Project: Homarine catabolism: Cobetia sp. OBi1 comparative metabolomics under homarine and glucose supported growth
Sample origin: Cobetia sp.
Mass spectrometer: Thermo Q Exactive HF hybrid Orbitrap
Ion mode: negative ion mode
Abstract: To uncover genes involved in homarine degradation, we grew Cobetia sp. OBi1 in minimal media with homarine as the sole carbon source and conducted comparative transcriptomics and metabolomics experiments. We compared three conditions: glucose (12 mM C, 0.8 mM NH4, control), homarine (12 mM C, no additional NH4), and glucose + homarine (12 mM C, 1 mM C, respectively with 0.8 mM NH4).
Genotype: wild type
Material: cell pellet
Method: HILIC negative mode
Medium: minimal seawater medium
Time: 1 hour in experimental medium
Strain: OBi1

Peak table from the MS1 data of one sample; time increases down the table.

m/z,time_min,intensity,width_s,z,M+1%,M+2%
276.932,5.29,3.4e4,25,-,-,-
212.131,5.34,4.6e4,13,-,-,-
61.027,5.35,5.1e4,11,-,-,-
227.068,5.37,3.9e4,33,-,-,-
265.157,5.42,4.4e4,58,-,-,-
121.051,5.43,1.9e5,4,-,-,-
159.067,5.43,1.5e5,4,-,-,-
122.035,5.43,1.4e5,3,-,-,-
131.035,5.43,1.1e5,4,-,-,-
174.078,5.43,3.5e4,6,-,-,-
156.056,5.43,3.1e4,8,-,-,-
140.985,5.45,1.4e5,47,-,-,-
94.962,5.47,3.7e4,43,-,-,-
212.134,5.47,3.2e4,8,-,-,-
198.954,5.48,3.1e4,30,-,-,-
94.996,5.51,4.3e4,90,-,-,-
326.188,5.51,3.3e4,28,-,-,-
111.936,5.53,3.1e4,16,-,-,-
94.997,5.56,4.1e4,7,-,-,-
143.070,5.59,3.0e4,31,-,-,-
145.051,5.61,2.8e5,6,-,-,-
107.043,5.61,2.7e5,5,-,-,-
105.045,5.61,2.1e5,5,-,-,-
133.051,5.61,2.0e5,5,-,-,-
130.040,5.61,1.9e5,5,-,-,-
121.051,5.61,1.9e5,7,-,-,-
136.051,5.61,1.7e5,7,-,-,-
131.035,5.61,1.6e5,5,-,-,-
122.035,5.61,1.5e5,7,-,-,-
147.067,5.61,1.5e5,5,-,-,-
76.987,5.61,1.4e5,6,-,-,-
118.040,5.61,1.4e5,7,-,-,-
171.067,5.61,1.4e5,5,-,-,-
186.078,5.61,1.4e5,5,-,-,-
159.067,5.61,1.1e5,5,-,-,-
157.051,5.61,1.0e5,5,-,-,-
177.078,5.61,1.0e5,5,-,-,-
172.062,5.61,1.0e5,6,-,-,-
108.019,5.61,8.3e4,9,-,-,-
146.071,5.61,7.9e4,6,-,-,-
135.067,5.61,7.7e4,5,-,-,-
175.062,5.61,7.5e4,5,-,-,-
161.082,5.61,6.6e4,8,-,-,-
202.073,5.61,4.8e4,5,-,-,-
183.067,5.61,3.6e4,5,-,-,-
119.024,5.61,3.5e4,5,-,-,-
164.082,5.61,3.2e4,7,-,-,-
158.046,5.61,3.2e4,5,-,-,-
91.039,5.67,2.6e5,22,-,-,-
165.019,5.67,9.5e4,111,-,-,-
61.115,5.67,9.2e4,20,-,-,-
212.131,5.67,5.9e4,19,-,-,-
117.055,5.67,4.1e4,18,-,-,-
171.102,5.68,3.1e4,18,-,-,-
95.068,5.68,3.0e4,10,-,-,-
121.051,5.71,2.9e5,8,-,-,-
171.067,5.71,2.7e5,6,-,-,-
159.067,5.71,2.0e5,5,-,-,-
150.066,5.71,1.9e5,5,-,-,-
134.035,5.71,1.8e5,9,-,-,-
96.056,5.71,1.6e5,9,-,-,-
93.008,5.71,1.5e5,7,-,-,-
119.060,5.71,8.0e4,10,-,-,-
135.067,5.71,7.6e4,12,-,-,-
146.035,5.71,7.0e4,7,-,-,-
225.089,5.71,5.9e4,7,-,-,-
201.078,5.71,5.1e4,7,-,-,-
156.056,5.71,4.7e4,10,-,-,-
165.077,5.71,4.4e4,23,-,-,-
239.106,5.71,3.6e4,40,-,-,-
312.172,5.71,3.4e4,20,-,-,-
140.034,5.71,3.3e4,34,-,-,-
123.008,5.71,3.2e4,6,-,-,-
101.034,5.71,3.1e4,46,-,-,-
152.046,5.71,3.0e4,17,-,-,-
131.035,5.73,2.7e5,6,-,-,-
118.040,5.73,2.6e5,6,-,-,-
136.051,5.73,2.4e5,9,-,-,-
163.062,5.73,2.2e5,9,-,-,-
123.055,5.73,2.1e5,11,-,-,-
157.051,5.73,2.0e5,6,-,-,-
147.067,5.73,2.0e5,9,-,-,-
186.078,5.73,2.0e5,6,-,-,-
148.051,5.73,1.9e5,9,-,-,-
90.009,5.73,1.8e5,6,-,-,-
122.035,5.73,1.6e5,9,-,-,-
172.062,5.73,1.5e5,6,-,-,-
175.062,5.73,1.4e5,5,-,-,-
116.024,5.73,1.2e5,6,-,-,-
144.056,5.73,1.2e5,6,-,-,-
162.067,5.73,1.2e5,8,-,-,-
177.078,5.73,1.1e5,8,-,-,-
198.078,5.73,1.0e5,7,-,-,-
89.013,5.73,1.0e5,7,-,-,-
134.071,5.73,1.0e5,9,-,-,-
146.071,5.73,9.9e4,12,-,-,-
173.083,5.73,9.7e4,7,-,-,-
149.046,5.73,9.5e4,10,-,-,-
108.056,5.73,8.9e4,13,-,-,-
189.077,5.73,8.9e4,8,-,-,-
